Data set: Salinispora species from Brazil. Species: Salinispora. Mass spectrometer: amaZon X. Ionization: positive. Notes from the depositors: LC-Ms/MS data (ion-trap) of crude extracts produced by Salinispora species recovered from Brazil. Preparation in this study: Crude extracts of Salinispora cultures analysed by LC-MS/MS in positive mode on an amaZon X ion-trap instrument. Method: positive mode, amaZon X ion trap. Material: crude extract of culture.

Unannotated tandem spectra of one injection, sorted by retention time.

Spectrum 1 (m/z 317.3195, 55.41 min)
217.055 35
225.990 12
248.992 13
259.083 12
261.023 100

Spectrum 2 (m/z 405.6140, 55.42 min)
201.179 7
230.178 5
247.117 11
281.117 16
293.081 100
321.169 37
335.216 63
336.254 44
345.148 13
346.148 8
355.331 12
360.149 10
360.375 13
387.220 25

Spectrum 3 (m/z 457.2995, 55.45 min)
261.087 49
288.117 4
312.212 4
313.135 100
313.317 6
314.179 14
343.304 8
369.223 31
370.225 4
399.245 3
411.403 10
420.249 3
439.277 4
440.367 5

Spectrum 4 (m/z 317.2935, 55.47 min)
260.961 61
271.080 9
273.166 100
301.112 94

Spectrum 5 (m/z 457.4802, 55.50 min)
243.149 3
261.099 31
311.273 3
313.132 100
314.059 13
315.055 5
337.211 3
345.132 3
368.940 11
369.262 19
389.112 8
399.242 4
411.195 5
429.461 6

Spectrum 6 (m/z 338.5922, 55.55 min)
205.120 15
212.185 4
220.211 6
226.146 16
233.220 8
240.282 5
247.171 11
261.212 4
268.223 9
270.898 7
282.265 13
303.299 100
321.306 85
322.261 11

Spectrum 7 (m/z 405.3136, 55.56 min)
250.116 10
268.856 11
290.993 15
293.138 93
321.239 28
331.117 14
335.169 100
336.086 18
345.242 9
347.086 22
358.086 11
359.172 12
360.334 15
387.398 9

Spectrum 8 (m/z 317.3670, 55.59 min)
259.054 53
273.242 85
298.273 100
301.117 53

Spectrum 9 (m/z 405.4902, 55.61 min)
206.085 16
249.991 7
250.930 7
264.117 11
277.117 23
293.120 100
318.239 17
321.137 38
321.304 16
335.234 74
337.101 26
357.273 12
359.171 31
387.412 31

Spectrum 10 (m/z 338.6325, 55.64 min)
205.076 7
221.197 5
226.186 4
233.164 4
240.173 10
247.190 10
248.117 4
251.247 5
254.114 5
268.296 8
303.293 100
304.249 15
321.268 92
322.282 16

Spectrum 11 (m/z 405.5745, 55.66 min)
214.804 6
264.162 18
276.210 8
279.023 10
293.191 100
317.086 9
331.242 3
335.220 38
336.161 20
359.151 7
360.397 4
377.336 9
387.317 2
391.086 11

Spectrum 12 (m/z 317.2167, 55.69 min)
271.082 100

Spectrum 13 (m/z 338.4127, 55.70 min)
205.155 5
207.152 4
209.117 4
212.160 3
223.089 7
226.163 4
240.141 4
247.238 7
254.219 6
268.308 4
282.294 3
303.288 84
304.289 5
321.299 100

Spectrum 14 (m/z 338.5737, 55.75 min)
209.182 3
219.115 9
220.211 3
221.167 12
225.251 3
226.281 2
233.102 9
240.166 6
279.258 3
282.310 6
303.251 93
304.271 21
321.325 100

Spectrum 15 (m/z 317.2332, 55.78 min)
260.961 79
271.145 100
273.150 18
298.197 40
302.242 71

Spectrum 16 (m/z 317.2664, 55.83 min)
256.210 61
258.992 100
298.116 80

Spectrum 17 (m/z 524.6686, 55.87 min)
243.898 34
260.023 32
271.189 54
284.180 32
286.179 22
298.281 100
300.242 77
417.180 28
445.429 28
457.265 46
472.274 29
492.148 18
496.248 43
501.804 35

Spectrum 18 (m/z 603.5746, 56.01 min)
582.417 100
582.875 59
583.323 10

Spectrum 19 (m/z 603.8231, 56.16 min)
582.411 100
582.849 52
583.354 12

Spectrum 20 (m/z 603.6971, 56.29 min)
582.415 100
582.883 47
583.357 9

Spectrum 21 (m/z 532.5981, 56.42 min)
345.086 27
349.151 100
350.134 51
362.211 28
364.237 50
395.827 30
396.182 16
407.337 17
411.241 18
412.273 35
487.337 48
496.837 22
522.461 23
529.373 26

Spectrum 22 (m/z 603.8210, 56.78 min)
438.319 3
567.430 2
582.414 100
582.905 58
583.412 18

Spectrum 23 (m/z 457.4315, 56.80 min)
261.085 36
313.147 100
314.179 15
337.101 5
343.274 7
347.054 6
349.148 6
369.167 61
369.338 8
372.336 6
389.056 7
397.086 8
412.305 9
420.086 6

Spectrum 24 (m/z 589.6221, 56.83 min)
215.039 6
243.077 3
337.153 43
338.142 4
363.154 5
377.176 6
378.208 3
391.171 9
405.215 2
433.232 3
463.303 100
464.288 16

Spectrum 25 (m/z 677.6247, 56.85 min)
215.068 6
243.067 6
271.105 22
287.122 39
303.145 14
331.123 11
425.206 26
465.225 6
479.292 5
521.320 4
551.373 100
552.391 20
641.967 8
642.452 7

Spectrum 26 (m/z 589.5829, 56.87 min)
215.044 4
243.101 3
337.162 44
363.140 3
377.204 4
391.227 3
405.186 5
419.264 3
463.308 100
464.268 11
486.836 2

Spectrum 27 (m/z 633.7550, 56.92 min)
215.037 6
227.125 4
243.060 11
259.089 8
287.104 7
288.200 3
381.206 37
382.191 4
407.210 4
421.230 13
449.250 9
507.333 100
508.339 13
547.307 4

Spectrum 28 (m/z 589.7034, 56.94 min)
215.084 5
243.096 4
337.163 32
338.114 5
363.175 4
377.199 9
378.189 3
391.199 4
433.261 2
463.271 100
464.290 13

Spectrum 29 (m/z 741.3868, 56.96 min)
446.743 37
539.337 47
597.308 38
625.461 27
645.930 30
686.812 27
699.399 65
706.560 21
718.211 51
718.774 59
727.116 91
727.961 30
729.649 100
729.977 40

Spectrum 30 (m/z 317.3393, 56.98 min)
219.929 79
248.804 100
271.052 26

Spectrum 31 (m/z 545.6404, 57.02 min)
293.128 36
294.024 3
319.143 4
320.153 2
333.134 10
347.166 6
349.164 4
350.167 2
361.191 2
419.274 100
420.222 13

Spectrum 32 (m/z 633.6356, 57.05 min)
215.049 7
227.124 4
243.079 21
259.068 7
287.109 6
289.123 4
381.160 41
421.198 10
435.187 4
507.328 100
508.333 14
547.320 3
610.417 4
611.409 6

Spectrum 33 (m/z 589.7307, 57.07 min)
215.068 2
243.134 4
337.181 26
338.150 6
377.206 5
378.238 3
391.181 2
463.280 100
464.261 20
503.319 3

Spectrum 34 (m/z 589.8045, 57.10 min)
215.035 3
243.134 5
337.123 34
338.158 6
363.199 2
377.185 8
391.170 7
393.220 2
405.234 4
463.301 100
464.285 19
503.364 2

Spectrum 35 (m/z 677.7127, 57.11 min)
215.004 13
243.059 11
271.179 16
287.152 46
303.108 16
331.178 28
425.247 26
465.315 7
466.299 7
479.238 7
521.284 5
551.377 100
552.329 16
591.323 20

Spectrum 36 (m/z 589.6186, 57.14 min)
215.037 8
243.070 4
337.177 34
338.095 5
363.148 5
377.166 7
391.237 4
405.256 3
419.232 3
433.233 2
463.298 100
464.296 13

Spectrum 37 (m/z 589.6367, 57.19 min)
215.003 4
243.071 3
337.165 28
338.147 3
363.120 4
377.179 8
391.173 4
405.177 2
433.257 2
463.295 100
464.326 13
503.348 4

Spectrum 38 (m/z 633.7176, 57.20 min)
215.058 3
243.106 14
259.086 6
287.186 10
381.175 39
382.213 4
421.252 9
449.240 2
477.204 2
507.333 100
508.335 13
547.373 10
610.744 3
611.494 3

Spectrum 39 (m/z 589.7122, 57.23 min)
214.983 4
243.065 4
337.134 39
338.163 2
364.153 2
377.207 11
378.243 3
391.140 2
433.315 2
463.268 100
464.270 22
503.316 2
515.369 3

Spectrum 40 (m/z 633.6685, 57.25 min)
215.085 3
243.077 12
259.061 5
287.122 9
347.174 3
381.201 27
421.247 8
435.282 6
477.297 4
507.331 100
508.336 14
547.343 9
611.398 5
611.897 3

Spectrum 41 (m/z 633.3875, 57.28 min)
215.063 3
243.104 14
259.069 7
287.132 5
381.188 27
421.198 5
437.191 3
449.235 3
477.320 2
507.337 100
508.341 8
547.360 13
598.399 3
611.402 5

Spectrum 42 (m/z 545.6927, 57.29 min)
293.113 42
294.059 6
320.143 5
333.130 7
334.173 4
347.217 6
349.190 4
361.229 5
375.180 3
389.172 3
419.264 100
420.276 21
499.361 2

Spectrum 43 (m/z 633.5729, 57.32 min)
215.028 4
227.079 2
243.078 17
259.053 5
287.093 6
381.159 28
407.255 2
421.231 8
422.196 3
507.333 100
508.322 9
547.316 8
611.427 3
611.869 3

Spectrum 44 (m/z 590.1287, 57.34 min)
215.069 5
243.085 4
337.135 34
338.178 4
377.199 8
378.255 4
391.199 3
393.202 2
405.199 3
463.304 100
464.282 24
503.333 3

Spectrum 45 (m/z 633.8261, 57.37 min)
227.054 5
243.060 14
259.104 4
287.156 6
381.159 30
407.209 4
421.241 10
422.206 3
435.059 3
463.258 7
507.317 100
508.361 23
547.338 6
612.868 3

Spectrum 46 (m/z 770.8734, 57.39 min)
430.886 65
453.805 30
631.962 33
634.785 45
641.401 80
700.556 44
727.493 24
741.903 85
742.277 44
747.585 22
750.934 88
756.553 43
757.156 71
758.747 100

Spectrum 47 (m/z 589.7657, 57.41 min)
215.071 5
243.154 2
337.184 31
338.194 4
363.219 2
377.175 10
391.222 3
463.297 100
464.295 15
503.334 3
580.336 2

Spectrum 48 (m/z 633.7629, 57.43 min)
215.066 5
243.071 17
259.100 7
287.119 8
381.172 27
407.172 4
421.262 6
435.290 7
477.362 4
507.336 100
508.340 13
547.349 8
611.405 8
611.980 4

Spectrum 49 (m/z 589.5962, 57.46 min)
215.064 6
243.069 5
274.146 2
337.133 34
338.123 2
363.121 3
377.202 10
391.218 2
405.188 2
433.250 4
463.281 100
464.314 12
503.271 2

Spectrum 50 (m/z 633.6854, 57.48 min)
243.086 26
259.049 6
287.112 6
381.156 26
408.148 2
421.265 9
435.222 4
507.332 100
508.325 21
547.416 11
548.378 3
611.445 18
611.859 5
612.388 3

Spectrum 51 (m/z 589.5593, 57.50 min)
215.042 2
243.126 5
337.136 33
338.173 2
377.189 10
391.276 4
419.317 4
463.291 100
464.312 15
503.291 4

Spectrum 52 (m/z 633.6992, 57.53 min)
243.072 14
259.087 6
287.081 9
362.156 3
381.182 25
407.222 5
421.217 9
463.279 3
507.330 100
508.320 14
547.392 12
548.272 5
611.409 4
611.872 5

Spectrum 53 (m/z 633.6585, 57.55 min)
200.080 3
243.073 16
259.074 8
287.134 4
381.194 36
382.168 5
421.229 13
435.232 7
507.310 100
508.311 13
547.374 14
610.694 3
611.410 17
611.892 7

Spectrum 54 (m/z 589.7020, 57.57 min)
215.091 4
337.171 30
338.211 3
377.180 9
378.214 2
391.212 4
405.257 2
419.248 3
433.271 2
463.298 100
464.299 17
503.348 3

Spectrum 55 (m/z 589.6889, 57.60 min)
215.037 4
243.042 3
337.159 35
338.189 4
377.157 13
391.278 4
405.198 4
419.202 5
433.262 3
463.293 100
464.303 15
503.316 5

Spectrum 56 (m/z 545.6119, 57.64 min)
293.118 36
294.080 5
333.129 10
334.164 5
347.179 6
348.173 3
349.221 5
361.199 5
362.265 2
375.146 6
419.257 100
420.255 23

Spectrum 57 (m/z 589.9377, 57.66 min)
215.081 5
243.092 8
337.153 27
338.159 3
363.124 2
377.203 10
391.172 6
392.188 2
405.228 4
419.231 3
463.302 100
464.286 26
503.374 4

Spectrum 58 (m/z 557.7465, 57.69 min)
305.180 32
371.198 65
371.353 15
412.271 14
419.367 13
430.836 46
444.305 40
513.391 25
515.211 25
524.275 100
540.305 27

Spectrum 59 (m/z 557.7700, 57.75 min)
314.929 4
371.243 7
375.157 6
417.273 4
423.304 3
449.180 5
450.492 3
489.211 4
513.458 10
514.410 6
539.494 6
553.403 100
553.885 66
554.422 20

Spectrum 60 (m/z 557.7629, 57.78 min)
218.117 6
257.117 3
287.180 3
305.182 13
306.148 4
371.296 4
387.211 4
419.304 4
509.743 5
511.273 4
553.412 100
553.862 74
554.362 59
554.931 7

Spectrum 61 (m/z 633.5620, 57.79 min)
243.090 22
287.103 8
381.173 28
421.224 15
435.206 7
449.289 5
507.327 100
508.368 13
547.336 10
587.531 5
611.440 57
611.932 33
612.401 19
612.906 4

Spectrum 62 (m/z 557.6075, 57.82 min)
227.086 3
281.055 3
305.138 13
306.117 4
349.117 3
481.336 4
513.361 4
520.524 5
553.389 78
553.874 100
554.356 15
554.520 3
554.849 8
555.305 6

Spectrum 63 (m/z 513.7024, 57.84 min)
261.057 53
315.054 25
327.182 56
376.805 25
405.430 22
411.358 41
413.179 24
425.343 48
445.886 31
467.150 33
470.506 24
492.712 28
505.336 52
511.392 100

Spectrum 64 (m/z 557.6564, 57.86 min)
305.148 6
314.898 4
371.305 3
430.055 5
452.367 10
488.880 4
489.065 4
490.087 6
508.242 10
514.367 3
539.524 6
553.372 53
553.867 100
554.377 47

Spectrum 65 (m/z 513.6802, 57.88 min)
261.044 44
309.992 24
327.205 32
373.211 19
375.242 15
405.336 29
423.193 17
424.317 33
469.185 26
495.279 35
496.402 18
509.863 28
510.311 23
511.420 100

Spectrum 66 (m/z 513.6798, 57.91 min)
216.086 7
221.054 19
254.992 9
261.992 24
269.148 16
273.179 37
299.053 9
397.368 19
477.272 11
495.054 14
495.277 47
509.420 23
510.349 28
511.448 100

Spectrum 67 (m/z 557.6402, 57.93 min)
261.075 3
262.117 2
305.014 2
367.055 3
400.216 2
470.151 3
488.367 3
541.273 2
553.366 100
553.891 56
554.365 28
554.923 6

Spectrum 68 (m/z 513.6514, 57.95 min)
229.052 8
245.054 33
262.055 17
273.055 25
322.117 38
327.180 35
333.146 6
405.398 37
411.930 9
445.117 13
490.836 27
495.371 26
510.273 56
511.436 100

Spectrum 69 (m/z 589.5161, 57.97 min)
215.054 6
243.084 4
337.156 26
338.174 3
363.185 2
377.236 18
391.177 7
393.210 2
417.211 2
463.279 100
464.306 8
503.358 7

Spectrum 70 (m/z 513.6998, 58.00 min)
261.152 74
320.149 23
327.117 93
335.806 28
376.898 100
405.240 7
420.179 15
441.365 16
444.243 84
455.398 43
466.927 12
467.836 21
469.335 52
511.267 81

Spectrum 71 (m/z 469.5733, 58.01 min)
215.008 15
217.087 31
265.938 55
283.148 94
287.179 53
310.179 14
315.243 18
325.160 65
333.241 22
383.199 51
401.117 100
415.086 33
425.430 54
466.493 47

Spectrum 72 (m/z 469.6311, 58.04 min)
237.992 11
265.898 100
283.147 3
312.964 27
339.055 4
400.398 4
401.159 50
401.371 21
401.806 27
401.970 12
411.242 9
451.323 26

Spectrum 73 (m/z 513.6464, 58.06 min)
325.961 27
327.157 71
369.117 25
376.149 22
421.399 65
426.118 19
438.304 30
439.367 37
443.182 20
469.389 35
495.211 25
496.546 34
510.326 76
511.444 100

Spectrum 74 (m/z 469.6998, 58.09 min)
216.991 13
265.892 3
283.110 5
401.037 100
401.291 6
433.211 32

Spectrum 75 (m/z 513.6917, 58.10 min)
217.023 20
309.179 24
327.091 75
328.149 100
334.149 34
373.335 30
389.086 20
407.429 30
445.181 48
454.211 30
469.310 32
495.300 93
510.368 36
511.492 68

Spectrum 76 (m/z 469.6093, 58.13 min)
265.900 100
284.054 20
288.117 22
325.204 4
326.167 2
328.303 9
332.897 24
343.230 2
401.055 76
401.321 22
401.918 100
450.242 16

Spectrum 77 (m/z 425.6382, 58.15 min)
239.179 5
242.211 13
281.129 13
298.086 6
309.016 8
313.180 8
327.087 6
357.107 56
365.175 100
366.070 6
383.238 13
407.291 9
421.219 14
423.292 9

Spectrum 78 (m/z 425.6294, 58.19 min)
216.054 3
250.117 6
254.211 4
280.984 15
327.055 6
341.180 9
349.180 5
356.835 8
357.205 16
365.176 100
366.169 15
377.273 7
382.305 6
407.308 11

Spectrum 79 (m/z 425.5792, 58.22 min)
253.180 4
281.148 8
313.180 12
328.086 16
357.193 54
365.158 100
366.202 47

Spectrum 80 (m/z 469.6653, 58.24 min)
243.304 27
264.805 25
265.919 65
325.235 22
363.079 34
385.149 22
386.180 38
389.243 16
400.209 19
401.177 100
401.915 24
402.931 21
410.273 32
441.179 17

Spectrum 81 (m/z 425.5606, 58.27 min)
240.148 13
265.117 13
268.954 2
309.122 13
314.241 5
357.060 8
365.157 100
389.367 21

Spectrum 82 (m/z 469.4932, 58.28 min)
265.840 75
266.025 68
275.117 34
297.274 72
299.211 33
325.083 60
326.233 38
354.273 88
401.191 100
432.273 38
452.117 40
452.343 58
460.774 71
466.305 62

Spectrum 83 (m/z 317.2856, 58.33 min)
249.804 100

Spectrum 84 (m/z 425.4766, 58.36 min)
206.992 8
295.148 16
327.117 10
338.149 7
357.153 59
358.227 13
365.179 100
366.120 17
370.336 7
379.933 8
382.274 7
407.079 24
407.323 15
408.381 8

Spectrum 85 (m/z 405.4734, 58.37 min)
277.023 40
293.131 100
293.273 11
294.052 24
295.116 6
303.179 7
305.149 43
321.249 14
335.191 95
346.368 14
353.241 11
359.223 20
369.086 9
382.023 20

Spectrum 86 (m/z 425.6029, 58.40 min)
227.211 9
257.741 3
259.741 4
278.960 4
281.211 5
295.179 6
308.963 17
313.117 4
341.242 5
357.134 47
365.158 100
366.241 19
380.305 6
408.150 10

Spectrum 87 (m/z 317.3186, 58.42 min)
227.137 6
230.865 44
261.116 100

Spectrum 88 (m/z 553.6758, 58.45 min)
229.086 78
327.117 49
384.962 52
418.032 68
426.210 87
465.241 67
466.330 55
485.149 46
495.337 47
507.337 94
525.274 100
534.307 54
535.417 95
543.398 47

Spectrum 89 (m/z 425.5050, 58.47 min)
214.179 6
234.148 3
281.103 12
297.117 5
308.970 8
312.118 8
357.126 31
358.054 4
365.130 100
365.361 14
366.029 6
366.337 6
369.090 3
397.305 3

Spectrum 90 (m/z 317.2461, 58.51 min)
226.054 100
255.055 16
273.117 79

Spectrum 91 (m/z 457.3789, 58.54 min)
217.176 7
261.090 30
262.197 4
304.868 4
313.145 100
314.087 13
337.208 10
343.236 17
369.229 38
370.159 8
372.211 4
389.098 10
411.282 11
419.225 4
